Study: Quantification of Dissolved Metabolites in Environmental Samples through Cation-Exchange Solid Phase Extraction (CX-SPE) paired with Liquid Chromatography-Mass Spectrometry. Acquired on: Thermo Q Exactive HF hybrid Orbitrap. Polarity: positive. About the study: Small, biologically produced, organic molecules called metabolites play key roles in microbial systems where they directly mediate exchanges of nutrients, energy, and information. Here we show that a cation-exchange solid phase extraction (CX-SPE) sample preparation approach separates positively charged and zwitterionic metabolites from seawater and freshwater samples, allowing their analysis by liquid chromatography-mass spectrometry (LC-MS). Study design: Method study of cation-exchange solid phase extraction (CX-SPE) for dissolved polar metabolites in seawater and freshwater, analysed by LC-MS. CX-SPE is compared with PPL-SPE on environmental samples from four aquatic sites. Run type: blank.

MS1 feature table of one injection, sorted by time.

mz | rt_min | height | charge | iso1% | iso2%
361.213 | 1.48 | 3.7e4 | - | - | -
343.154 | 1.48 | 3.5e4 | - | - | -
350.083 | 1.48 | 3.4e4 | - | - | -
342.276 | 1.48 | 3.4e4 | - | - | -
340.191 | 1.48 | 3.4e4 | - | - | -
364.212 | 1.48 | 3.2e4 | - | - | -
380.120 | 1.48 | 2.3e4 | - | - | -
279.138 | 1.49 | 5.9e4 | - | - | -
295.133 | 1.49 | 5.2e4 | - | - | -
385.177 | 1.49 | 4.9e4 | - | - | -
273.113 | 1.49 | 4.7e4 | - | - | -
239.107 | 1.49 | 3.8e4 | - | - | -
344.152 | 1.49 | 3.6e4 | - | - | -
388.212 | 1.49 | 3.3e4 | - | - | -
249.185 | 1.49 | 3.1e4 | - | - | -
329.174 | 1.49 | 2.7e4 | - | - | -
310.144 | 1.51 | 4.9e4 | - | - | -
267.196 | 1.51 | 4.6e4 | - | - | -
331.155 | 1.51 | 3.5e4 | - | - | -
305.115 | 1.52 | 9.0e4 | - | - | -
141.030 | 1.52 | 7.4e4 | - | - | -
326.176 | 1.52 | 7.3e4 | - | - | -
255.138 | 1.52 | 5.9e4 | - | - | -
422.143 | 1.52 | 5.5e4 | - | - | -
331.100 | 1.52 | 4.7e4 | - | - | -
397.215 | 1.52 | 4.4e4 | - | - | -
376.212 | 1.52 | 3.5e4 | - | - | -
380.220 | 1.52 | 3.5e4 | - | - | -
291.196 | 1.52 | 3.5e4 | - | - | -
362.197 | 1.52 | 3.4e4 | - | - | -
350.197 | 1.52 | 3.3e4 | - | - | -
283.097 | 1.52 | 3.2e4 | - | - | -
272.186 | 1.54 | 8.6e4 | - | - | -
300.217 | 1.54 | 8.5e4 | - | - | -
284.223 | 1.54 | 6.7e4 | - | - | -
263.107 | 1.54 | 6.6e4 | - | - | -
315.160 | 1.54 | 4.8e4 | - | - | -
259.097 | 1.54 | 3.8e4 | - | - | -
320.223 | 1.54 | 3.6e4 | - | - | -
245.154 | 1.54 | 3.1e4 | - | - | -
